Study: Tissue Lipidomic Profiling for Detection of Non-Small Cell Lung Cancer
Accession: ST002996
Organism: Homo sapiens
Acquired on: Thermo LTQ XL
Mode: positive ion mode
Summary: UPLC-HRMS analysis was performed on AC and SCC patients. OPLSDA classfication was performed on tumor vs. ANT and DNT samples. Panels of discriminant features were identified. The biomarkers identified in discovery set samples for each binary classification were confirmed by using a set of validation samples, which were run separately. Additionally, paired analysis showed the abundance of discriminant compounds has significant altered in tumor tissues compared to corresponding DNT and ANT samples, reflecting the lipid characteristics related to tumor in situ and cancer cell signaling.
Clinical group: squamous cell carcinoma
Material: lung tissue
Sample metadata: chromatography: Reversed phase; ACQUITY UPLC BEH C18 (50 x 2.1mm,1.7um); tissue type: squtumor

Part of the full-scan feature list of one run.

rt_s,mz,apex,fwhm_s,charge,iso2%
281,728.522,6.3e7,15,1,-
284,754.538,3.5e8,12,1,13
284,788.542,2.5e7,12,1,-
284,599.503,2.3e7,13,1,12
284,594.485,1.8e7,14,1,9
284,812.519,8.3e6,9,1,-
286,830.570,8.5e8,14,1,16
286,852.550,1.3e7,12,1,-
287,704.522,1.8e8,20,1,10
291,339.289,4.1e7,12,1,-
291,337.273,3.9e7,12,1,3
292,790.557,2.9e7,12,1,-
292,773.531,1.7e7,12,1,10
292,742.537,8.9e6,25,1,-
293,1153.720,2.8e7,9,1,26
293,890.589,8.9e6,11,1,19
295,730.538,5.4e8,23,1,12
295,880.584,2.0e7,10,1,-
295,808.512,1.7e7,7,1,16
298,540.498,1.7e7,12,1,-
299,792.552,1.8e7,17,-,-
302,677.559,2.3e7,13,1,8
302,864.622,2.1e7,12,1,18
302,720.539,1.4e7,10,1,13
302,793.557,8.6e6,17,-,-
303,828.550,5.3e7,9,1,-
303,806.648,2.0e7,13,1,-
303,806.490,1.9e7,11,1,-
303,806.632,1.5e7,12,1,-
303,795.515,1.3e7,9,1,-
303,752.520,8.8e6,17,1,-
306,806.569,3.1e9,13,1,14
306,788.520,4.7e7,11,1,10
306,365.105,3.3e7,11,1,-
306,778.535,1.5e7,11,1,-
306,205.068,9.0e6,11,-,-
306,802.535,8.3e6,10,1,-
307,339.289,3.0e7,11,1,-
307,122.081,1.9e7,15,-,-
307,738.506,1.9e7,10,1,19
307,698.555,1.8e7,11,1,-
307,369.351,1.7e7,19,1,-
307,387.289,1.1e7,10,1,-
308,780.553,7.1e8,27,1,-
308,840.573,2.0e7,10,1,23
308,845.529,1.2e7,11,1,-
309,756.553,8.4e8,18,1,12
309,599.503,3.2e7,30,1,-
311,689.559,3.6e8,9,1,10
311,692.522,1.0e8,9,1,9
311,876.558,2.2e7,15,1,-
311,859.533,9.7e6,15,1,-
312,721.585,1.5e7,9,1,11
315,856.584,1.4e8,16,1,-
317,625.518,2.5e7,31,1,-
317,885.548,8.8e6,30,1,19
318,782.570,1.3e9,17,1,13
318,902.574,2.4e7,25,1,-
320,784.512,8.3e6,28,1,13
322,882.600,5.6e7,15,1,18
323,768.553,1.1e8,13,1,-
323,816.590,9.7e6,11,1,14
326,764.522,4.7e7,19,1,13
328,121.122,1.3e7,21,-,-
328,740.558,1.2e7,13,1,13
329,718.537,3.8e7,20,1,-
330,794.568,4.7e7,13,1,15
330,719.569,3.0e7,14,1,-
331,822.600,9.6e6,11,1,19
333,766.574,1.5e7,12,1,-
336,536.165,1.6e8,15,1,28
336,744.553,1.0e8,13,1,14
336,790.573,2.7e7,17,1,-
336,760.512,1.1e7,21,1,18
336,878.573,9.8e6,26,1,-
337,121.122,1.1e7,6,-,-
339,772.527,8.9e6,17,-,-
340,806.570,1.8e9,16,1,24
340,575.503,2.7e7,17,1,12
340,764.554,1.6e7,17,1,-
340,828.550,1.5e7,17,1,-
340,786.528,8.8e6,19,1,-
345,740.522,2.6e7,15,1,16
346,832.585,5.5e8,15,1,17
346,770.568,3.0e7,14,1,15
347,858.600,4.3e8,10,1,17
347,792.590,4.6e7,10,1,11
347,601.519,2.7e7,15,1,12
347,121.122,1.2e7,17,-,-
347,773.531,9.4e6,18,1,-
348,884.615,1.7e7,9,1,16
351,492.477,9.7e6,11,1,-
351,725.555,9.5e6,10,1,-
353,510.488,9.6e6,10,1,-
354,184.073,5.5e7,64,1,-
354,703.626,1.6e7,9,1,-
356,703.575,2.6e9,12,1,10
356,706.538,6.0e8,12,1,11
356,862.623,1.0e7,20,1,-
358,703.510,1.6e7,12,-,-
359,121.122,9.0e6,28,-,-
363,536.504,1.1e7,10,1,-
363,518.493,9.1e6,10,1,-
365,782.494,1.7e7,18,1,10
367,782.569,3.1e9,18,1,-
373,764.522,4.2e7,18,1,15
374,808.585,9.5e8,17,1,15
376,732.553,4.2e8,28,1,12
376,790.574,5.6e7,13,1,-
378,790.537,3.3e7,15,1,14
382,816.589,8.8e6,17,1,-
384,836.543,4.9e7,16,1,-
385,758.570,2.3e9,24,1,12
385,834.600,2.0e8,30,1,-
389,700.571,4.0e7,18,1,-
389,682.561,1.0e7,19,1,15
397,121.122,9.5e6,14,-,-
401,705.590,1.9e8,18,1,11
401,627.534,1.4e8,26,1,11
401,818.605,4.6e7,14,1,14
402,887.563,5.0e7,26,1,19
402,690.543,1.4e7,15,1,12
403,740.522,1.6e8,17,1,-
403,904.590,1.2e8,27,1,16
404,577.519,2.3e7,43,1,12
409,766.537,1.6e8,20,1,13
410,766.574,4.3e8,20,1,-
410,720.553,1.5e8,20,1,11
412,784.585,9.8e8,48,1,14
413,717.590,4.0e7,20,1,10
414,121.122,8.9e6,17,-,-
419,792.589,1.6e8,23,1,-
420,748.527,1.9e8,22,1,-
420,746.569,9.3e7,30,1,9
420,839.561,1.1e7,39,1,-
421,813.547,2.1e7,39,-,-
421,692.558,1.7e7,18,1,10
422,796.584,1.1e8,16,1,-
422,718.528,8.5e6,22,-,-
423,716.522,7.2e7,22,-,-
423,822.599,2.0e7,20,1,18
423,838.559,1.9e7,40,-,-
425,774.543,5.3e7,24,-,-
427,762.527,1.4e7,48,-,-
427,121.122,1.1e7,12,-,-
428,812.544,4.4e7,38,-,-
428,717.525,3.3e7,25,-,-
428,775.546,2.7e7,29,-,-
428,716.558,2.5e7,24,1,-
428,880.590,1.3e7,31,-,-
430,768.590,5.5e8,19,1,-
430,742.537,1.2e8,24,1,12
430,886.631,4.7e7,16,1,19
431,742.574,1.5e8,17,1,-
431,610.184,5.8e7,17,1,41
434,794.606,5.7e8,17,1,12
435,603.534,3.3e7,35,-,-
436,121.122,9.2e6,6,-,-
438,604.538,1.5e7,36,-,-
440,719.576,1.6e7,30,-,-
441,772.584,1.1e8,21,1,13
441,788.543,6.8e7,30,1,13
443,810.601,1.0e9,23,1,14
443,834.600,3.0e8,20,1,-
443,860.615,4.8e7,38,1,-
443,820.620,3.7e7,29,1,15
443,718.573,3.2e7,34,-,-
444,121.122,1.1e7,9,-,-
445,798.598,2.3e7,28,1,-
451,836.615,3.2e8,20,1,15
451,744.589,1.3e8,17,1,-
451,121.122,1.1e7,8,1,-
456,724.528,7.0e8,18,1,12
456,663.453,1.3e8,12,1,11
456,751.546,1.0e8,21,-,-
456,770.604,9.0e7,15,1,7
456,680.480,4.6e7,12,1,11
456,792.553,2.6e7,18,1,-
458,121.122,9.5e6,25,-,-
459,752.549,2.9e7,18,1,-
460,750.543,2.1e8,21,-,-
460,862.630,2.6e7,23,1,20
461,538.519,2.4e8,12,1,8
461,520.509,2.1e8,10,1,7
461,768.552,2.3e7,28,1,-
461,906.605,1.8e7,18,1,17
461,754.536,1.0e7,18,-,-
463,629.550,2.0e7,18,1,11
466,734.501,1.8e7,14,1,-
468,734.570,2.4e9,17,1,11
470,838.558,1.4e7,17,1,24
473,731.605,5.8e7,28,-,-
475,814.558,3.2e7,18,1,-
476,732.609,2.7e7,29,1,-
479,760.586,2.1e9,33,1,12
483,837.619,6.1e7,42,-,-
485,810.601,7.7e8,29,1,-
487,700.527,1.6e7,22,-,-
490,792.553,5.2e7,23,1,-
492,932.622,1.0e7,31,-,-
494,818.604,1.2e7,28,-,-
494,655.566,1.1e7,35,1,14
496,121.122,8.6e6,10,-,-
498,862.631,1.8e7,59,1,-
501,751.546,3.8e7,29,-,-
503,840.574,5.2e7,29,-,-
508,786.601,1.9e9,35,1,13
509,750.542,7.1e7,29,-,-
509,841.577,2.9e7,28,1,-
509,727.545,1.5e7,30,-,-
513,540.535,2.0e7,22,1,-
515,726.542,3.1e7,32,-,-
515,809.652,1.2e7,29,-,-
517,738.543,2.3e7,24,1,11
519,882.605,1.1e7,21,-,-
519,809.588,9.0e6,51,-,-
520,796.619,8.0e7,29,1,-
524,798.628,1.1e7,24,1,-
525,718.538,1.0e8,28,1,13
525,822.636,3.2e7,22,1,13
525,795.572,3.0e7,25,-,-
527,733.621,2.1e7,21,1,13
527,121.122,1.1e7,47,-,-
528,768.554,6.8e8,27,1,14
528,718.574,2.3e8,23,1,-
528,794.568,5.4e7,27,-,-
528,627.534,1.7e7,35,1,-
538,605.550,2.8e7,58,1,14
540,790.559,2.3e8,44,1,13
540,744.590,1.9e8,28,1,-
540,794.605,1.9e8,23,1,-
540,748.584,8.6e7,25,1,13
540,820.620,2.6e7,51,1,-
541,813.619,2.6e8,39,1,-
543,684.202,1.7e7,20,1,49
545,812.616,5.2e8,42,-,-
546,815.625,1.4e7,42,-,-
547,776.558,1.3e8,28,-,-
548,774.600,1.2e8,40,1,12
551,777.562,6.8e7,27,-,-
551,824.612,8.5e6,25,1,-
553,745.556,1.0e8,31,1,-
556,720.590,2.9e8,28,1,10
556,744.553,2.3e8,31,-,-
557,634.540,1.9e7,30,1,-
561,746.605,4.8e8,29,1,12
561,121.122,1.1e7,13,-,-
564,746.562,1.5e7,14,-,-
568,770.605,9.7e7,31,1,-
568,801.619,2.0e7,44,-,-
569,796.621,2.4e8,24,1,14
569,660.555,2.4e7,24,1,14
569,703.574,1.7e7,109,-,-
569,121.122,1.2e7,8,-,-
570,772.620,9.3e7,42,1,-
570,822.636,4.2e7,29,1,14
571,800.615,4.1e7,43,-,-
571,816.574,2.0e7,39,1,9
571,808.584,1.6e7,115,-,-
571,826.630,8.5e6,35,-,-
572,782.569,4.4e7,101,1,-
572,121.122,1.2e7,5,-,-
576,848.652,1.8e7,21,1,15
582,794.568,9.3e7,23,1,-
582,864.647,6.5e7,30,1,18
582,676.527,1.3e7,28,1,-
583,838.631,4.0e8,23,1,16
583,121.122,1.2e7,9,-,-
584,799.635,8.9e6,45,-,-
585,770.568,1.4e8,30,1,13
590,121.122,1.3e7,20,-,-
591,752.559,6.6e8,24,1,13
592,702.543,1.8e8,24,1,-
592,778.574,1.2e8,26,1,16
592,610.540,1.3e7,20,-,-
596,820.620,2.6e7,19,1,-
598,890.662,1.2e7,20,1,20
598,611.541,1.1e7,23,-,-
599,704.550,1.9e7,29,1,-
600,732.554,1.6e7,42,1,-
600,636.556,1.5e7,16,1,12
605,785.652,4.3e7,21,-,-
612,762.601,1.0e9,21,1,13
612,566.550,3.4e7,19,1,-
612,548.540,2.3e7,19,1,-
616,759.637,1.4e8,31,1,14
618,121.122,1.1e7,10,-,-
619,728.558,4.8e7,45,1,13
619,788.693,1.3e7,39,-,-
619,792.626,9.1e6,43,-,-
621,121.122,1.2e7,17,-,-
623,788.617,2.1e9,44,1,13
628,766.574,1.0e7,74,-,-
628,788.678,8.4e6,43,1,-
630,811.668,3.4e8,36,1,15
630,796.585,1.6e8,27,1,15
637,786.655,2.1e7,41,-,-
641,890.662,1.7e7,29,1,19
642,814.632,4.8e8,58,1,15
643,799.639,1.2e7,42,-,-
644,778.574,9.5e7,29,1,-
650,822.636,5.2e7,31,1,-
650,121.122,1.4e7,26,-,-
652,841.650,5.2e7,51,1,-
661,840.647,9.7e7,54,-,-
661,754.574,5.1e7,48,-,-
661,776.615,2.7e7,58,-,-
661,720.553,1.9e7,27,1,12
665,777.619,1.3e7,56,-,-
665,822.599,1.3e7,35,-,-
670,756.634,8.2e6,28,-,-
673,746.570,5.7e8,28,1,12
673,605.549,2.0e7,34,1,-
675,755.577,2.3e7,46,-,-
675,686.571,1.3e7,25,1,-
677,662.571,3.3e7,26,1,12
680,824.652,4.5e7,26,1,14
680,808.665,1.2e7,27,1,-
682,772.584,6.2e7,50,1,-
682,761.651,1.9e7,23,1,14
682,844.605,1.8e7,56,1,17
685,689.590,8.8e6,26,-,-
686,866.662,4.2e7,66,1,18
688,818.590,2.8e7,41,1,13
689,799.669,5.3e7,27,1,-
689,746.605,5.2e7,33,1,-
689,688.587,2.0e7,27,-,-
692,814.686,2.3e7,25,1,-
693,801.675,9.0e6,27,-,-
696,813.683,5.0e7,29,-,-
700,772.621,1.4e8,33,1,-
700,803.634,2.0e7,45,1,-
700,774.657,1.0e7,15,1,-
702,780.590,2.4e8,27,1,-
702,831.694,2.9e7,28,1,17
703,828.647,1.1e7,42,1,18
705,802.631,4.2e7,43,-,-
705,773.654,2.4e7,27,-,-
712,758.221,2.0e7,25,1,58
716,749.624,6.9e7,29,1,-
719,748.621,1.4e8,31,-,-
719,798.636,3.3e7,51,1,-
724,850.668,3.0e7,32,1,-
725,829.682,8.1e6,39,1,-
729,774.635,8.3e7,33,1,11
730,825.654,1.5e7,35,-,-
733,683.501,1.5e7,38,1,15
736,662.572,2.2e8,26,1,12
736,667.527,5.5e7,38,1,12
736,782.600,3.7e7,59,1,11
736,688.587,3.0e7,28,1,11
736,341.305,1.8e7,25,1,-
736,645.545,1.4e7,22,1,15
738,617.511,2.0e7,38,-,-
738,613.559,8.1e6,30,1,-
740,876.683,4.6e7,27,1,17
740,892.678,1.5e7,75,1,19
742,612.556,1.8e7,25,-,-
743,618.515,8.6e6,37,-,-
745,705.562,1.1e7,26,-,-
746,806.605,1.6e7,33,1,-
747,801.653,1.0e7,50,-,-
749,704.558,2.4e7,27,-,-
755,638.571,2.7e7,38,1,11
755,800.649,2.0e7,50,-,-
755,1134.787,1.3e7,27,1,30
756,730.574,1.4e8,27,1,11
756,643.527,1.7e7,33,1,-
756,826.664,1.2e7,35,1,-
759,578.587,1.9e7,19,1,-
759,384.347,1.3e7,67,1,-
760,338.341,2.8e7,106,-,-
760,798.599,1.5e7,27,1,14
763,832.621,8.2e6,20,1,15
770,756.589,1.2e7,62,1,-
776,835.665,3.8e7,21,1,16
779,813.685,1.6e9,36,1,-
791,790.631,8.5e7,27,1,14
792,972.734,1.6e7,28,1,-
794,892.678,4.6e7,20,1,-
796,787.669,6.6e8,21,1,14
796,184.073,3.2e7,51,1,-
796,594.582,2.9e7,18,1,11
797,816.647,2.4e8,36,1,15
797,576.571,1.9e7,17,1,11
799,839.699,3.8e7,17,1,-
799,866.662,1.6e7,16,1,-
799,688.587,8.7e6,16,1,-
800,646.613,1.6e8,14,1,-
800,628.602,8.0e7,14,1,-
800,918.694,2.1e7,18,1,-
801,842.663,1.3e8,25,1,15
801,647.458,4.0e7,12,1,11
801,620.597,2.9e7,14,1,-
801,602.587,1.7e7,14,1,-
804,868.678,1.1e8,13,1,17
804,664.587,3.3e7,14,1,13
807,810.681,1.2e8,12,1,16
807,800.615,3.5e7,15,1,19
807,792.670,2.9e7,12,1,16
